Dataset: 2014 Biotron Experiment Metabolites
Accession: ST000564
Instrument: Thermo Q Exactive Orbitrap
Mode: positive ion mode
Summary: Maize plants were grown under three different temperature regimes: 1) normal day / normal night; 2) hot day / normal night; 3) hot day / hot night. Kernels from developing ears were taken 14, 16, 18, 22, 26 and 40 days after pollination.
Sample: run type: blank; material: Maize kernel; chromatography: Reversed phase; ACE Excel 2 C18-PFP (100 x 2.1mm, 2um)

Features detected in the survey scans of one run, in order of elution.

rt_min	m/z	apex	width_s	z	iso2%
0.02	99.0560	1.7e5	9	-	-
0.02	98.0722	1.1e5	5	-	-
0.02	109.0643	1.0e5	3	-	-
0.02	99.0795	5.8e5	25	-	-
0.02	84.0566	2.4e5	27	-	-
0.03	109.0401	7.1e4	1	-	-
0.04	80.0504	9.6e4	2	-	-
0.05	123.0650	5.2e5	2	-	-
0.05	94.0435	2.6e5	2	-	-
0.05	82.0456	2.3e5	1	-	-
0.08	178.1090	1.1e5	4	-	-
0.09	83.0612	9.8e5	46	-	-
0.09	149.0927	5.1e5	2	-	-
0.09	112.0640	6.6e5	42	-	-
0.09	84.0691	1.6e5	6	-	-
0.09	101.0601	1.0e5	2	-	-
0.10	96.0641	7.0e4	3	-	-
0.10	119.0609	1.3e5	5	-	-
0.10	94.0434	2.6e5	2	-	-
0.10	121.0589	9.5e5	34	-	-
0.10	84.0451	9.4e4	2	-	-
0.11	111.0800	1.9e5	10	-	-
0.11	95.0610	1.2e6	34	-	-
0.11	111.0561	3.0e5	34	-	-
0.11	118.0529	1.0e5	3	-	-
0.11	74.0611	8.8e4	1	-	-
0.11	140.0818	6.7e4	4	-	-
0.12	125.0717	8.0e4	9	-	-
0.12	96.0693	6.8e4	4	-	-
0.12	123.0649	5.2e5	5	-	-
0.13	108.0695	8.0e5	48	1	-
0.13	137.0855	1.8e5	15	-	-
0.13	104.0373	1.2e5	3	-	-
0.13	96.0560	1.0e5	1	-	-
0.13	163.0867	9.5e4	3	-	-
0.13	105.0450	1.8e5	19	-	-
0.13	113.0722	9.0e4	2	-	-
0.13	149.0926	5.2e5	2	-	-
0.14	174.0900	2.4e5	6	-	-
0.14	148.0840	1.0e5	1	-	-
0.15	117.0552	9.9e4	1	-	-
0.16	82.0452	3.3e5	1	-	-
0.16	149.0632	2.5e5	1	-	-
0.16	98.0482	8.3e4	1	-	-
0.17	121.0528	7.6e4	1	-	-
0.18	149.0926	4.4e5	1	-	-
0.19	92.0329	9.4e4	1	-	-
0.21	151.0892	6.2e4	2	-	-
0.22	121.0529	1.2e5	13	-	-
0.23	96.0694	7.7e4	2	-	-
0.24	123.0648	7.1e5	1	-	-
0.24	94.0433	3.3e5	1	-	-
0.24	167.0925	6.8e4	2	-	-
0.24	100.0396	3.2e5	42	-	-
0.24	126.0792	1.6e5	16	-	-
0.24	93.0340	1.1e5	2	-	-
0.24	152.0820	7.2e4	2	-	-
0.25	106.0530	2.4e5	41	-	-
0.25	104.0372	1.2e5	4	-	-
0.25	151.0894	9.0e4	1	-	-
0.27	110.0482	5.9e5	42	-	-
0.27	96.0640	5.5e4	1	-	-
0.28	80.0503	7.7e4	3	-	-
0.28	124.0511	9.4e4	2	-	-
0.28	74.0610	8.9e4	1	-	-
0.29	94.0433	2.7e5	2	-	-
0.30	148.0840	8.4e4	1	-	-
0.30	138.0664	7.2e4	5	-	-
0.30	82.0453	2.6e5	2	-	-
0.32	113.0720	7.2e4	2	-	-
0.33	93.0338	1.0e5	2	-	-
0.33	149.0927	4.6e5	4	-	-
0.34	83.0504	3.2e5	44	-	-
0.35	99.0447	7.4e4	1	-	-
0.35	115.0759	7.2e4	4	-	-
0.35	82.0452	2.2e5	1	-	-
0.36	84.0647	6.2e4	5	-	-
0.36	80.0502	9.5e4	1	-	-
0.37	85.0301	1.8e5	1	-	-
0.37	93.0336	7.9e4	2	-	-
0.38	94.0434	2.4e5	1	-	-
0.38	82.0454	2.3e5	1	-	-
0.38	84.0450	8.7e4	1	-	-
0.38	122.0495	5.7e4	3	-	-
0.43	93.0333	1.0e5	1	-	-
0.43	80.0502	1.0e5	5	-	-
0.43	138.0665	6.3e4	1	-	-
0.44	123.0647	5.6e5	2	-	-
0.44	153.0770	9.4e4	1	-	-
0.44	175.0973	9.1e4	2	-	-
0.46	149.0925	4.4e5	3	-	-
0.47	93.0348	8.3e4	2	-	-
0.48	115.0760	6.3e4	1	-	-
0.49	125.0348	5.6e4	1	-	-
0.51	97.0648	6.2e4	3	-	-
0.51	149.0631	1.6e5	1	-	-
0.52	80.0501	8.2e4	1	-	-
0.52	96.0640	5.6e4	2	-	-
0.53	127.0394	1.1e5	3	-	-
0.53	122.0487	5.5e4	2	-	-
